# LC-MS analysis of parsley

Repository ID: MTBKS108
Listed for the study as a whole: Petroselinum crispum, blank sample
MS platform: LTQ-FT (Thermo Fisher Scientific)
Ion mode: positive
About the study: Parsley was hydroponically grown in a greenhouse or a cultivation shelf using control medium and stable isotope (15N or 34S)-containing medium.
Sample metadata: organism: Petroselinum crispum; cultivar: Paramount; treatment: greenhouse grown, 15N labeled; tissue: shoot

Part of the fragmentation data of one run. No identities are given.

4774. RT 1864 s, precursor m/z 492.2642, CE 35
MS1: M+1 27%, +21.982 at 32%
(313.1493,100%)
(474.2046,1%)
(474.9456,5%)

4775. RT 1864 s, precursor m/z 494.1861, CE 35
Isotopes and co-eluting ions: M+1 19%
(144.9025,10%)
(146.0548,5%)
(163.8614,14%)
(187.0078,10%)
(188.0524,8%)
(204.9765,14%)
(206.0644,16%)
(229.0055,3%)
(230.1568,10%)
(247.2775,19%)
(248.1686,9%)
(264.8540,9%)
(266.0532,22%)
(279.1945,5%)
(280.0019,10%)
(285.0791,3%)
(297.0538,9%)
(297.9885,4%)
(300.9070,23%)
(301.9215,26%)
(302.8729,8%)
(303.9465,6%)
(311.2437,3%)
(315.0613,4%)
(320.8291,100%)
(321.9498,99%)
(338.1489,25%)
(338.9745,59%)
(339.8644,57%)
(347.2090,3%)
(363.1379,4%)
(405.1259,3%)
(449.2585,5%)
(459.4760,7%)
(477.0811,30%)
(477.8512,4%)

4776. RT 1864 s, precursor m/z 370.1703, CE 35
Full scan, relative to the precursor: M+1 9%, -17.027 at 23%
(131.0964,10%)
(137.9843,7%)
(144.9008,8%)
(147.9307,7%)
(148.8386,11%)
(171.0231,5%)
(173.0671,8%)
(190.1337,27%)
(200.0862,5%)
(201.2399,8%)
(204.1923,5%)
(207.1134,11%)
(208.1194,63%)
(263.1441,7%)
(268.0730,5%)
(276.0314,4%)
(281.0622,6%)
(296.0497,8%)
(298.8483,42%)
(307.3798,10%)
(313.3395,10%)
(316.2231,4%)
(316.9971,9%)
(321.1484,11%)
(324.0653,14%)
(324.8552,15%)
(328.2048,8%)
(329.1828,6%)
(335.1779,25%)
(340.8776,7%)
(341.9837,25%)
(347.7024,4%)
(352.0529,100%)
(352.7470,63%)
(363.6768,11%)
(364.2816,8%)

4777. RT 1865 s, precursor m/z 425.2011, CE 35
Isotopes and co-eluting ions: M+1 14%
(170.7911,3%)
(216.9732,5%)
(219.1025,7%)
(225.1324,7%)
(233.0308,10%)
(243.2787,3%)
(245.1065,8%)
(251.1166,10%)
(261.3203,9%)
(263.0906,34%)
(275.3027,4%)
(277.2270,3%)
(285.2745,5%)
(287.1026,4%)
(291.1586,4%)
(295.3054,6%)
(299.3060,3%)
(303.1151,2%)
(309.0094,2%)
(311.3431,2%)
(322.0359,3%)
(323.1456,3%)
(335.2103,7%)
(341.1629,10%)
(353.4038,3%)
(356.2007,4%)
(380.3322,6%)
(381.2474,11%)
(389.2445,24%)
(392.9521,4%)
(397.2664,3%)
(401.6632,5%)
(402.9787,6%)
(407.1814,100%)
(413.9585,10%)
(416.3152,2%)

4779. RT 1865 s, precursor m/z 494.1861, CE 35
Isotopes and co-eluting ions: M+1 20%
(144.9795,9%)
(145.9444,4%)
(158.9460,3%)
(162.9213,29%)
(163.9975,5%)
(187.1331,9%)
(188.1079,7%)
(204.9515,12%)
(205.8928,9%)
(229.0535,6%)
(230.1156,7%)
(247.0593,9%)
(248.0962,13%)
(265.2514,16%)
(266.1107,15%)
(279.1680,3%)
(280.0722,7%)
(284.7926,5%)
(300.8564,18%)
(301.8615,26%)
(302.9664,4%)
(303.8671,4%)
(315.1919,3%)
(319.0735,10%)
(320.8554,100%)
(321.8712,88%)
(338.7326,58%)
(339.8097,58%)
(346.9988,3%)
(357.0378,3%)
(365.3014,8%)
(404.9106,4%)
(449.0507,4%)
(459.0569,4%)
(476.8506,10%)
(477.5237,26%)

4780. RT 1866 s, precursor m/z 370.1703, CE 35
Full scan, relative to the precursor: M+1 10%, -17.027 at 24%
(148.1570,9%)
(149.1457,13%)
(155.1162,4%)
(190.2052,11%)
(203.9566,4%)
(208.1102,25%)
(215.9164,4%)
(218.9294,4%)
(234.9974,3%)
(239.2152,3%)
(264.1747,3%)
(267.9480,16%)
(274.2646,3%)
(280.3396,8%)
(281.1542,7%)
(291.7776,8%)
(293.9429,7%)
(299.2822,8%)
(306.1672,5%)
(306.9565,10%)
(309.1934,3%)
(312.2354,3%)
(316.7200,18%)
(325.1959,4%)
(326.3639,7%)
(328.2788,8%)
(334.3154,23%)
(335.0348,18%)
(340.1279,4%)
(342.2082,6%)
(342.9078,3%)
(352.0122,100%)
(352.9844,19%)
(354.8304,8%)
(361.3258,3%)
(363.6786,3%)

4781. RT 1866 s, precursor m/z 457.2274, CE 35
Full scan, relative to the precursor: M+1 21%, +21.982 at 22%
(146.9227,7%)
(208.2264,2%)
(215.0913,3%)
(227.1364,2%)
(229.1268,2%)
(233.2894,2%)
(241.0169,7%)
(259.3167,3%)
(263.0626,2%)
(276.7217,5%)
(279.3493,2%)
(284.9077,2%)
(287.2423,4%)
(292.8989,3%)
(294.0972,2%)
(295.2314,11%)
(305.1459,14%)
(323.1890,13%)
(324.9301,23%)
(327.2798,6%)
(339.2184,4%)
(340.9961,3%)
(368.9572,8%)
(378.9258,4%)
(397.2675,8%)
(399.2365,6%)
(403.3638,3%)
(410.9212,2%)
(412.2546,4%)
(413.1581,2%)
(414.9478,7%)
(421.2724,2%)
(426.6518,5%)
(439.1590,100%)
(447.8148,4%)
(449.1535,4%)

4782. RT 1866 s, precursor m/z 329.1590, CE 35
(120.9504,10%)
(124.9684,11%)
(126.9696,6%)
(133.0812,8%)
(139.0695,20%)
(149.0200,23%)
(151.0257,6%)
(152.9591,17%)
(165.2128,8%)
(166.9727,39%)
(183.0471,9%)
(191.0526,10%)
(193.1539,7%)
(197.0983,9%)
(202.9386,8%)
(209.1481,11%)
(213.1532,16%)
(215.1516,8%)
(216.9599,7%)
(221.0703,6%)
(233.0706,6%)
(251.0083,19%)
(252.9165,35%)
(256.9669,6%)
(263.0416,18%)
(275.1732,10%)
(281.1107,7%)
(283.0432,56%)
(284.0696,68%)
(287.9059,15%)
(292.9949,32%)
(299.3744,6%)
(301.1314,12%)
(306.0613,7%)
(311.1536,100%)
(319.7679,12%)

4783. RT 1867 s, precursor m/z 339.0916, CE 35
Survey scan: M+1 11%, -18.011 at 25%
(130.9915,17%)
(152.9482,4%)
(163.0383,5%)
(171.1240,14%)
(177.0609,12%)
(179.1218,5%)
(182.9956,5%)
(189.1113,8%)
(204.9534,4%)
(217.1111,4%)
(219.0371,4%)
(221.1754,6%)
(222.9404,13%)
(225.0609,4%)
(233.2177,5%)
(235.2216,4%)
(249.2015,16%)
(251.1534,11%)
(255.0049,4%)
(260.2404,4%)
(262.9650,9%)
(270.0582,5%)
(271.2221,4%)
(279.0922,6%)
(283.3055,9%)
(293.3480,32%)
(297.1749,5%)
(298.0856,17%)
(303.1847,31%)
(306.9490,11%)
(310.7095,5%)
(315.9504,6%)
(321.1353,100%)
(322.2253,7%)
(329.8889,28%)
(332.6537,52%)

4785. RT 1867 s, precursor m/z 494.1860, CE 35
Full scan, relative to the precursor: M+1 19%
(145.0404,12%)
(159.0461,6%)
(162.8541,28%)
(163.9485,9%)
(186.8734,5%)
(188.0629,14%)
(205.0430,15%)
(206.0468,15%)
(229.0689,6%)
(230.0014,13%)
(247.0710,16%)
(248.1169,14%)
(264.9305,13%)
(266.0898,16%)
(279.2405,4%)
(280.1565,11%)
(297.1360,14%)
(300.7496,26%)
(301.7936,31%)
(302.8127,7%)
(303.9792,9%)
(319.1165,8%)
(320.1683,8%)
(320.8515,100%)
(321.8920,99%)
(338.1378,7%)
(338.9474,58%)
(339.9341,58%)
(347.2753,7%)
(363.3065,5%)
(365.1093,6%)
(449.2470,6%)
(451.3075,8%)
(476.0208,4%)
(477.0214,23%)
(477.7125,17%)

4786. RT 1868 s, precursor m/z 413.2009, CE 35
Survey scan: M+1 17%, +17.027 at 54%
(147.0874,3%)
(151.0913,3%)
(184.9663,4%)
(199.0797,19%)
(201.0192,5%)
(215.1107,36%)
(219.1749,4%)
(227.2639,5%)
(233.2162,5%)
(237.1169,4%)
(246.9336,6%)
(249.0569,3%)
(251.1543,31%)
(255.3123,4%)
(256.0011,4%)
(264.9404,3%)
(280.7739,8%)
(283.1531,4%)
(288.7330,6%)
(297.0869,4%)
(299.0820,12%)
(304.9779,6%)
(309.3372,3%)
(313.1765,24%)
(314.1694,3%)
(352.7990,10%)
(353.8784,6%)
(355.3754,5%)
(366.2406,3%)
(366.8582,5%)
(377.2230,10%)
(389.8021,6%)
(395.1229,100%)
(396.0942,6%)
(398.1481,3%)
(404.1694,21%)

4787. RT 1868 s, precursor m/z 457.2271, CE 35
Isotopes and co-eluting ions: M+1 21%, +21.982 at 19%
(133.0602,2%)
(147.1357,5%)
(170.2198,2%)
(194.8326,3%)
(213.1912,2%)
(214.8775,2%)
(241.2829,4%)
(247.2074,4%)
(247.9538,2%)
(249.2042,4%)
(258.8280,2%)
(274.9525,3%)
(287.1158,6%)
(293.1301,7%)
(295.1023,8%)
(297.2112,3%)
(305.1659,5%)
(309.1263,3%)
(323.0076,3%)
(324.8806,13%)
(335.3553,12%)
(355.2233,3%)
(367.1956,2%)
(371.1379,3%)
(377.4272,3%)
(378.1980,2%)
(382.2829,2%)
(397.2307,4%)
(398.1238,2%)
(411.2647,3%)
(413.4020,2%)
(420.1342,2%)
(421.1279,8%)
(426.9804,2%)
(439.1252,100%)
(442.8837,5%)

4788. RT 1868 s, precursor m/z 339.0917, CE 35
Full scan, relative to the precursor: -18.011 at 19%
(116.8849,7%)
(130.8624,5%)
(145.0658,3%)
(163.0780,4%)
(177.0667,5%)
(189.1556,2%)
(199.2041,4%)
(204.9884,11%)
(207.2114,2%)
(208.9615,4%)
(213.2324,3%)
(234.1902,2%)
(235.0969,5%)
(250.9725,10%)
(263.2345,2%)
(274.0351,3%)
(277.3162,4%)
(279.1634,4%)
(280.0293,5%)
(281.2817,4%)
(283.6966,4%)
(285.0461,3%)
(289.7880,3%)
(293.0536,20%)
(293.7824,3%)
(297.2730,10%)
(302.7926,14%)
(306.9659,8%)
(308.8442,8%)
(311.3567,11%)
(320.3871,21%)
(321.0452,100%)
(324.2781,3%)
(329.8753,16%)
(332.1750,5%)
(332.8488,15%)

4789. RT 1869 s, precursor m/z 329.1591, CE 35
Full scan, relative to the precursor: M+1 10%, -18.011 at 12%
(120.8711,15%)
(124.9546,6%)
(139.0713,19%)
(149.0909,35%)
(151.1270,6%)
(153.0544,29%)
(167.0725,50%)
(179.1300,7%)
(185.0777,8%)
(187.1358,8%)
(193.0329,7%)
(197.1757,8%)
(203.0569,26%)
(209.0848,7%)
(213.0867,14%)
(215.1870,9%)
(229.1913,7%)
(233.0751,7%)
(244.9413,8%)
(247.0921,10%)
(248.0740,7%)
(250.9897,17%)
(253.0302,23%)
(257.1439,8%)
(263.1806,26%)
(265.0615,14%)
(275.2217,10%)
(281.1009,21%)
(283.0397,59%)
(284.0926,73%)
(285.1262,13%)
(293.1114,27%)
(299.2125,12%)
(301.1830,13%)
(310.3349,44%)
(311.2013,100%)

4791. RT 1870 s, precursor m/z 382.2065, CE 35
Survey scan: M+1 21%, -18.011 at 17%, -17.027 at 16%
(121.0226,7%)
(131.0059,7%)
(137.1195,17%)
(138.9757,22%)
(148.9371,36%)
(156.9257,7%)
(166.8710,66%)
(184.1219,8%)
(216.9589,6%)
(219.0580,9%)
(220.2053,21%)
(235.0470,6%)
(238.0403,12%)
(243.7737,9%)
(267.2669,6%)
(274.9290,13%)
(280.1149,62%)
(281.0953,11%)
(282.2415,26%)
(298.0731,9%)
(305.7930,6%)
(306.9553,7%)
(315.2373,8%)
(322.1014,7%)
(323.7349,16%)
(328.0267,8%)
(329.0436,13%)
(334.8387,11%)
(336.0432,12%)
(338.1783,11%)
(339.2794,11%)
(340.2122,7%)
(346.0056,17%)
(346.9301,17%)
(364.0891,100%)
(364.9488,22%)

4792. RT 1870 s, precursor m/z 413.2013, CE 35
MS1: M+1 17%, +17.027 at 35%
(136.9997,4%)
(160.8439,5%)
(185.1230,5%)
(195.1836,6%)
(203.9793,4%)
(215.0428,57%)
(217.2673,8%)
(228.9718,9%)
(231.1108,5%)
(237.2833,6%)
(241.3008,11%)
(251.1124,67%)
(278.7388,13%)
(281.0834,5%)
(289.2577,6%)
(297.2924,15%)
(298.1999,5%)
(305.1405,5%)
(311.2831,5%)
(313.2322,25%)
(323.3302,20%)
(331.1799,6%)
(337.0631,9%)
(352.7015,6%)
(359.1596,8%)
(366.9035,4%)
(369.0352,10%)
(370.2069,6%)
(377.0967,5%)
(380.8978,5%)
(383.4543,7%)
(384.3878,13%)
(385.0212,11%)
(386.3660,5%)
(395.2287,100%)
(404.0613,10%)

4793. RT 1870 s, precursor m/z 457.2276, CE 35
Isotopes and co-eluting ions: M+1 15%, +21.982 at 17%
(162.1762,5%)
(167.1662,5%)
(182.9053,6%)
(189.0830,3%)
(234.9103,5%)
(249.0809,4%)
(259.2520,4%)
(260.1955,4%)
(274.1185,3%)
(277.2087,18%)
(287.0763,15%)
(292.2976,3%)
(293.2386,15%)
(294.1334,5%)
(295.2350,8%)
(296.0690,3%)
(306.8617,5%)
(311.2583,3%)
(322.9492,3%)
(339.2825,4%)
(340.2563,7%)
(349.3200,3%)
(360.2397,3%)
(364.8315,6%)
(367.1369,4%)
(369.7807,6%)
(381.1639,8%)
(394.8591,5%)
(399.2456,6%)
(410.9470,9%)
(413.3615,7%)
(416.8145,4%)
(421.0609,8%)
(439.1449,100%)
(440.3445,7%)
(448.0322,5%)

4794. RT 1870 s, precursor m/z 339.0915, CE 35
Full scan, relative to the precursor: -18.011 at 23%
(101.0788,3%)
(116.9619,3%)
(125.0267,4%)
(130.8417,8%)
(137.0012,7%)
(140.1498,4%)
(140.9149,8%)
(159.0753,4%)
(161.0622,5%)
(162.8476,6%)
(176.8557,10%)
(200.8492,3%)
(217.1600,5%)
(224.2455,4%)
(230.1432,3%)
(236.9453,8%)
(251.0533,16%)
(256.1642,6%)
(256.8618,6%)
(259.3070,3%)
(265.0594,5%)
(279.1753,7%)
(283.1340,3%)
(284.9304,7%)
(293.0035,20%)
(294.0250,11%)
(295.0096,12%)
(297.1566,13%)
(298.0084,3%)
(303.0218,12%)
(308.1537,4%)
(309.2846,8%)
(310.9082,16%)
(320.1120,13%)
(321.1340,100%)
(330.2487,19%)

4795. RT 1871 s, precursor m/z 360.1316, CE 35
(101.8723,1%)
(106.0431,6%)
(116.9093,2%)
(133.0872,3%)
(135.1044,1%)
(152.1384,3%)
(165.9718,2%)
(175.1790,1%)
(180.8739,14%)
(196.0731,1%)
(200.1418,2%)
(217.2765,2%)
(235.0228,2%)
(240.0137,1%)
(257.1935,3%)
(260.1135,3%)
(269.3215,5%)
(270.2118,3%)
(271.0515,1%)
(272.7826,2%)
(274.8216,1%)
(278.8092,4%)
(287.1232,4%)
(298.2948,10%)
(300.2799,2%)
(308.1073,4%)
(316.0544,2%)
(316.8975,2%)
(318.0862,2%)
(323.3596,1%)
(330.1335,3%)
(341.3047,100%)
(342.3507,44%)
(343.2230,2%)
(345.2610,2%)
(351.1931,3%)

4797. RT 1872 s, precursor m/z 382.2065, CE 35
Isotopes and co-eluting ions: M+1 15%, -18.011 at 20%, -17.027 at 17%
(135.0927,4%)
(137.0849,5%)
(150.8489,5%)
(166.9562,34%)
(174.8739,13%)
(189.0024,10%)
(213.8059,9%)
(216.1583,9%)
(217.0758,11%)
(220.1858,11%)
(234.9026,7%)
(238.0068,8%)
(262.1106,9%)
(267.0721,8%)
(275.9929,6%)
(280.1106,97%)
(280.9423,8%)
(292.1857,5%)
(293.1587,35%)
(294.0409,34%)
(308.3609,4%)
(322.3208,3%)
(323.8426,3%)
(325.0329,3%)
(326.1676,4%)
(334.3354,2%)
(335.7730,10%)
(337.3138,2%)
(338.1215,26%)
(339.0319,6%)
(341.0365,5%)
(353.9690,2%)
(354.9690,8%)
(359.3404,4%)
(364.0539,100%)
(367.1668,2%)

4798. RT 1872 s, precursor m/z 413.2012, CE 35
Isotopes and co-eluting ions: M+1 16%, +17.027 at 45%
(137.0975,4%)
(146.9699,4%)
(165.0109,4%)
(168.8944,5%)
(169.9991,6%)
(175.1798,3%)
(191.0581,3%)
(199.1179,4%)
(215.1726,28%)
(232.1156,3%)
(251.0781,16%)
(263.1730,6%)
(265.1561,4%)
(279.2362,6%)
(291.2698,4%)
(298.1926,15%)
(307.0762,7%)
(312.2617,3%)
(313.1958,26%)
(348.2231,20%)
(350.7426,4%)
(353.2642,4%)
(359.0227,4%)
(365.1680,9%)
(366.6607,8%)
(367.3202,5%)
(368.3869,5%)
(369.3522,10%)
(371.9642,5%)
(383.3526,6%)
(385.0831,5%)
(393.2367,5%)
(395.2740,100%)
(397.9110,5%)
(403.9727,35%)
(406.2193,8%)

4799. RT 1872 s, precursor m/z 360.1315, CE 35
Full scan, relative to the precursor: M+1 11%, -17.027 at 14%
(106.1396,5%)
(107.9632,2%)
(117.1044,2%)
(134.9078,4%)
(148.9031,1%)
(154.1344,2%)
(179.8636,5%)
(181.0075,48%)
(187.1364,3%)
(198.1415,10%)
(211.1182,4%)
(218.9962,2%)
(220.1361,12%)
(240.1389,3%)
(249.0906,1%)
(257.9363,5%)
(260.0665,1%)
(277.2147,4%)
(290.2633,3%)
(297.9780,4%)
(300.3162,3%)
(304.2610,4%)
(312.0971,2%)
(313.7712,6%)
(317.0966,2%)
(329.6745,9%)
(332.3872,2%)
(341.4137,100%)

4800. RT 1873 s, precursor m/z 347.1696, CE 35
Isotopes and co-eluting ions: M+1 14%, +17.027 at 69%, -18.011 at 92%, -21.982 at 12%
(120.9120,7%)
(125.0997,4%)
(139.0469,21%)
(149.0145,4%)
(159.0025,3%)
(167.0712,9%)
(178.2033,4%)
(185.0750,76%)
(186.2312,6%)
(203.0723,4%)
(215.2114,4%)
(225.2130,7%)
(227.0686,3%)
(243.1831,15%)
(245.0255,3%)
(257.1854,5%)
(259.1287,8%)
(262.1500,4%)
(266.1529,5%)
(269.0651,4%)
(270.8779,10%)
(273.0621,7%)
(275.1424,5%)
(281.1459,7%)
(283.1136,4%)
(285.1951,4%)
(287.1635,4%)
(300.2727,6%)
(301.3197,8%)
(302.8925,33%)
(310.2077,9%)
(311.1863,7%)
(315.3768,4%)
(319.1222,6%)
(329.0255,100%)
(330.0571,7%)

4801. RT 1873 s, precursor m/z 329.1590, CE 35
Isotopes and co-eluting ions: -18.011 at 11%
(121.0124,14%)
(125.0326,8%)
(139.0065,18%)
(147.1345,7%)
(149.0441,27%)
(153.0766,28%)
(163.1197,10%)
(165.1180,8%)
(167.0810,67%)
(173.0080,10%)
(177.1331,9%)
(183.1311,8%)
(187.1942,8%)
(191.0556,13%)
(193.0490,10%)
(203.0237,13%)
(209.0714,9%)
(213.0893,10%)
(229.1630,7%)
(245.1159,8%)
(247.1223,11%)
(251.0119,24%)
(252.8101,46%)
(256.9555,11%)
(263.2041,27%)
(265.1837,10%)
(275.1736,13%)
(281.0931,22%)
(283.1344,80%)
(284.0774,93%)
(287.7900,7%)
(293.1459,34%)
(299.1666,9%)
(300.2816,7%)
(301.2165,7%)
(311.2273,100%)

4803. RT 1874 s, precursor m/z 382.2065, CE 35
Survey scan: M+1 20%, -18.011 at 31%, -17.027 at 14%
(147.1310,5%)
(149.0022,9%)
(166.8112,54%)
(174.9698,10%)
(196.0627,11%)
(201.9690,8%)
(213.8089,8%)
(215.9791,5%)
(216.9906,6%)
(220.1682,15%)
(237.8836,7%)
(260.0058,10%)
(266.2849,6%)
(266.9227,5%)
(275.3378,5%)
(279.9349,100%)
(283.0641,12%)
(292.9581,39%)
(293.9992,42%)
(295.0682,8%)
(300.1685,5%)
(303.8014,9%)
(308.1605,5%)
(309.1531,15%)
(311.1199,5%)
(320.3712,5%)
(328.8373,5%)
(336.2486,10%)
(340.3277,8%)
(346.2079,19%)
(346.8752,13%)
(354.3453,28%)
(364.3780,75%)
(365.2130,8%)
(366.1698,5%)
(373.9326,8%)

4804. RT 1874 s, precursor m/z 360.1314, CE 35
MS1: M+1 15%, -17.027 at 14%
(106.1007,3%)
(117.0964,2%)
(150.1320,1%)
(163.0447,1%)
(167.1553,2%)
(179.9875,4%)
(180.9424,33%)
(196.9342,1%)
(198.1348,3%)
(268.9484,2%)
(270.1633,4%)
(275.2755,1%)
(279.2946,3%)
(287.1668,4%)
(291.0242,3%)
(294.1547,1%)
(299.3289,2%)
(301.1076,2%)
(315.3832,8%)
(316.1341,4%)
(318.8675,2%)
(324.7679,2%)
(332.2385,3%)
(334.2822,3%)
(341.4208,100%)
(351.0272,7%)

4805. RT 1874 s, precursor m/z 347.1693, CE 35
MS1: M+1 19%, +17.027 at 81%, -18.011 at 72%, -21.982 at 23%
(103.0658,2%)
(110.9365,3%)
(117.0384,4%)
(121.0647,3%)
(126.9542,4%)
(137.1781,2%)
(139.1319,26%)
(148.9326,7%)
(157.0209,6%)
(164.9088,2%)
(167.1141,33%)
(185.0170,54%)
(188.9436,2%)
(191.0241,9%)
(207.1588,2%)
(226.9616,2%)
(230.8734,2%)
(245.1342,10%)
(257.0736,8%)
(261.1614,3%)
(265.1483,2%)
(268.3079,3%)
(269.1002,2%)
(273.1271,2%)
(275.0697,7%)
(289.9224,6%)
(301.1047,18%)
(302.2404,4%)
(303.1749,23%)
(305.2888,2%)
(306.1159,2%)
(311.1269,8%)
(316.6724,2%)
(329.1285,100%)
(330.0501,5%)
(337.9281,5%)

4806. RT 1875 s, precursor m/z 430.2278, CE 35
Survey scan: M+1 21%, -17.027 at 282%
(141.9793,2%)
(162.8195,22%)
(190.9731,3%)
(232.9095,2%)
(235.9201,2%)
(236.8031,3%)
(248.2569,2%)
(250.0523,3%)
(250.9976,5%)
(268.1144,8%)
(271.3010,4%)
(287.2125,3%)
(289.2494,4%)
(302.8298,8%)
(318.0342,3%)
(320.3962,19%)
(321.0155,66%)
(336.2308,2%)
(337.9869,12%)
(339.0162,100%)
(340.3167,8%)
(349.9328,3%)
(353.2422,3%)
(356.0681,6%)
(364.1078,3%)
(371.1902,6%)
(384.1018,30%)
(385.2119,6%)
(386.3319,12%)
(393.3888,18%)
(395.1944,3%)
(400.3872,3%)
(406.1623,5%)
(411.3512,37%)
(412.2755,41%)
(413.1714,12%)

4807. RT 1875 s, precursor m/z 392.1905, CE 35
(131.0642,9%)
(137.0653,6%)
(138.1464,9%)
(145.0947,3%)
(146.9835,5%)
(149.0000,15%)
(167.0617,100%)
(185.2311,5%)
(202.2203,3%)
(211.9988,4%)
(224.0445,3%)
(230.1281,13%)
(231.2390,17%)
(231.9261,3%)
(237.0946,4%)
(238.1398,10%)
(262.9739,3%)
(270.2962,11%)
(273.9293,11%)
(276.0486,8%)
(288.2852,14%)
(289.9866,4%)
(292.0801,8%)
(326.2578,14%)
(328.1663,5%)
(332.0104,7%)
(340.8940,5%)
(346.0347,13%)
(348.1304,22%)
(354.1352,6%)
(356.3015,8%)
(357.1491,3%)
(362.0247,9%)
(363.8644,5%)
(374.1599,21%)
(383.2717,11%)

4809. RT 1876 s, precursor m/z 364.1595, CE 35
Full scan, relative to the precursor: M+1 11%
(126.9694,2%)
(131.0576,5%)
(154.9367,3%)
(167.0822,100%)
(173.1426,2%)
(185.0696,5%)
(198.0960,2%)
(202.0777,16%)
(203.8880,2%)
(204.9368,2%)
(213.2563,2%)
(219.1644,3%)
(219.9519,3%)
(244.1617,4%)
(275.1447,2%)
(275.9906,3%)
(281.1731,2%)
(283.1541,10%)
(285.9821,2%)
(292.8300,4%)
(298.0954,4%)
(304.0435,14%)
(308.1104,4%)
(310.1393,2%)
(318.1814,17%)
(318.7945,2%)
(319.8297,3%)
(320.9458,4%)
(322.2237,2%)
(328.2997,12%)
(329.2433,5%)
(335.2584,9%)
(336.1633,8%)
(336.9032,2%)
(346.2502,54%)
(347.1020,5%)

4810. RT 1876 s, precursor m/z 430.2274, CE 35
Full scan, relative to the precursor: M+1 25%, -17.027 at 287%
(165.1459,1%)
(174.9557,1%)
(180.1660,2%)
(223.1278,4%)
(233.0676,2%)
(269.1798,2%)
(280.9926,1%)
(288.7581,2%)
(303.3423,2%)
(313.8003,1%)
(320.8094,55%)
(327.8530,3%)
(338.8322,100%)
(348.7781,7%)
(353.2574,2%)
(356.1582,2%)
(369.3405,1%)
(370.4211,1%)
(371.2081,3%)
(372.1883,3%)
(383.9724,14%)
(386.4036,1%)
(387.2373,2%)
(389.1456,1%)
(394.9731,5%)
(411.4049,10%)
(421.0735,4%)
(423.7842,1%)

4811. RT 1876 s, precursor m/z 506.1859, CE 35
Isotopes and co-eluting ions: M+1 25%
(147.0781,78%)
(148.0584,42%)
(165.0085,100%)
(165.9969,76%)
(175.0804,7%)
(259.1457,5%)
(263.0442,6%)
(264.0168,4%)
(270.3062,4%)
(307.3129,4%)
(308.8898,48%)
(309.9010,60%)
(311.2294,4%)
(312.7585,9%)
(314.1246,8%)
(323.0850,8%)
(325.0298,34%)
(326.0061,19%)
(326.9504,84%)
(327.7898,42%)
(331.1673,6%)
(340.9172,7%)
(345.1146,40%)
(359.1857,17%)
(374.1657,4%)
(375.3337,11%)
(377.2469,15%)
(385.0142,6%)
(389.1778,4%)
(391.1784,12%)
(409.3068,5%)
(431.1449,6%)
(471.4834,20%)
(488.4179,15%)
(489.3570,68%)
(497.8720,6%)

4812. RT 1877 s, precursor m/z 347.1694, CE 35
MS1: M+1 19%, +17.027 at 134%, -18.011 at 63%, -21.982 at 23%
(109.1448,2%)
(138.9351,12%)
(147.0877,3%)
(157.1589,2%)
(167.0471,12%)
(172.8896,2%)
(175.0094,5%)
(181.2335,3%)
(185.0132,50%)
(189.1945,3%)
(203.0627,7%)
(211.1922,2%)
(225.1810,5%)
(245.1830,2%)
(257.0609,8%)
(259.1440,10%)
(274.9992,5%)
(278.7819,2%)
(284.2599,3%)
(287.2294,7%)
(290.2956,3%)
(291.1457,2%)
(296.1793,2%)
(298.9259,2%)
(301.1431,10%)
(302.2627,12%)
(303.2368,11%)
(311.1350,14%)
(315.3482,5%)
(319.2607,4%)
(329.0764,100%)
(329.7989,6%)
(333.1417,2%)
(338.6663,9%)
(341.3625,3%)
(344.8937,2%)

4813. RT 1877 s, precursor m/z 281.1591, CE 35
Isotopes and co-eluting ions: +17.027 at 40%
(84.9576,1%)
(118.9046,4%)
(123.0002,2%)
(137.0368,1%)
(147.0843,3%)
(149.0275,1%)
(161.2061,1%)
(165.0766,2%)
(175.1206,1%)
(187.0997,1%)
(190.9553,8%)
(193.0204,3%)
(203.1023,2%)
(205.1004,16%)
(207.0457,2%)
(209.2129,4%)
(217.2116,3%)
(219.0200,2%)
(220.9510,3%)
(223.1271,11%)
(227.0710,4%)
(233.1516,2%)
(235.1469,11%)
(237.2815,2%)
(245.1252,10%)
(249.0483,1%)
(251.2743,1%)
(253.0542,4%)
(263.2285,100%)
(264.9080,1%)
(266.0112,2%)
(272.1210,1%)

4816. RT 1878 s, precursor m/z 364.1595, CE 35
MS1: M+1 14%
(145.1009,3%)
(148.9707,11%)
(159.1285,6%)
(167.0120,100%)
(178.1833,2%)
(183.8946,5%)
(190.9818,5%)
(202.1234,11%)
(203.8447,2%)
(205.0464,4%)
(205.8026,4%)
(207.8533,2%)
(216.0950,5%)
(217.8810,2%)
(236.0617,2%)
(241.9897,6%)
(249.1402,2%)
(261.9876,7%)
(274.0027,12%)
(276.2563,11%)
(292.9266,5%)
(302.2527,10%)
(303.1556,4%)
(305.0664,12%)
(309.9178,4%)
(318.2957,46%)
(320.1679,6%)
(322.0739,10%)
(328.2198,6%)
(333.3820,9%)
(336.2835,10%)
(337.0149,5%)
(346.1517,71%)
(347.1635,17%)
(350.0565,4%)
(355.1815,3%)

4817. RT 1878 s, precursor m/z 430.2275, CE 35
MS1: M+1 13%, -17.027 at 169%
(127.0019,1%)
(145.0201,4%)
(159.1453,1%)
(163.1781,4%)
(176.9944,1%)
(223.0351,3%)
(254.0201,1%)
(302.9048,7%)
(313.3338,1%)
(319.2234,3%)
(320.2346,14%)
(320.9391,58%)
(324.2985,1%)
(338.1880,22%)
(339.0150,100%)
(340.0451,1%)
(355.9985,2%)
(359.2141,1%)
(372.3340,1%)
(384.0562,3%)
(393.3813,3%)
(394.7055,2%)
(411.2697,7%)
(412.1963,7%)
(412.9895,6%)
(420.6880,1%)

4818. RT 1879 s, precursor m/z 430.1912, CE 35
(145.0301,3%)
(159.1284,1%)
(163.0182,6%)
(177.0611,2%)
(223.1108,5%)
(236.8425,4%)
(254.0327,1%)
(280.8638,1%)
(285.0679,1%)
(289.2503,1%)
(302.9412,4%)
(320.7050,81%)
(338.7729,100%)
(340.8622,2%)
(343.3064,1%)
(350.0729,1%)
(371.2494,3%)
(384.2516,2%)
(393.3542,3%)
(394.3525,1%)
(394.9590,3%)
(402.2637,2%)
(411.3814,11%)
(412.2687,10%)
(413.0785,3%)
(421.1219,2%)

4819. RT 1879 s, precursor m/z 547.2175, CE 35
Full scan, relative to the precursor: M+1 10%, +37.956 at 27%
(239.1553,8%)
(309.3437,1%)
(371.2001,1%)
(385.0901,100%)
(511.0848,1%)
(529.2956,2%)

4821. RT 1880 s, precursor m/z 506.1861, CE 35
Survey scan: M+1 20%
(147.0103,75%)
(153.1842,1%)
(163.0360,3%)
(165.0186,100%)
(171.1045,1%)
(175.0641,1%)
(179.9933,2%)
(197.1080,1%)
(262.8699,3%)
(280.1202,1%)
(288.8204,3%)
(290.9552,2%)
(308.2279,14%)
(309.0273,73%)
(311.3293,1%)
(313.1957,17%)
(323.0744,1%)
(324.9740,38%)
(344.0680,15%)
(370.9824,2%)
(374.1864,4%)
(389.1635,2%)
(436.2007,1%)
(460.1616,1%)
(470.0739,1%)
(471.0374,3%)
(480.6784,3%)
(484.6773,1%)
(486.9427,4%)
(488.1921,24%)
(488.9589,7%)

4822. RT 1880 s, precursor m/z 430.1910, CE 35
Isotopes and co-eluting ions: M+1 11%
(145.0255,3%)
(162.8939,9%)
(222.8838,3%)
(254.0902,1%)
(267.1689,2%)
(302.9247,5%)
(320.1299,17%)
(320.9328,71%)
(328.0780,1%)
(337.2796,3%)
(338.1471,20%)
(338.9598,100%)
(371.3844,2%)
(383.8737,3%)
(393.3545,2%)
(394.4279,2%)
(411.2655,7%)
(412.1863,7%)
(412.8720,10%)
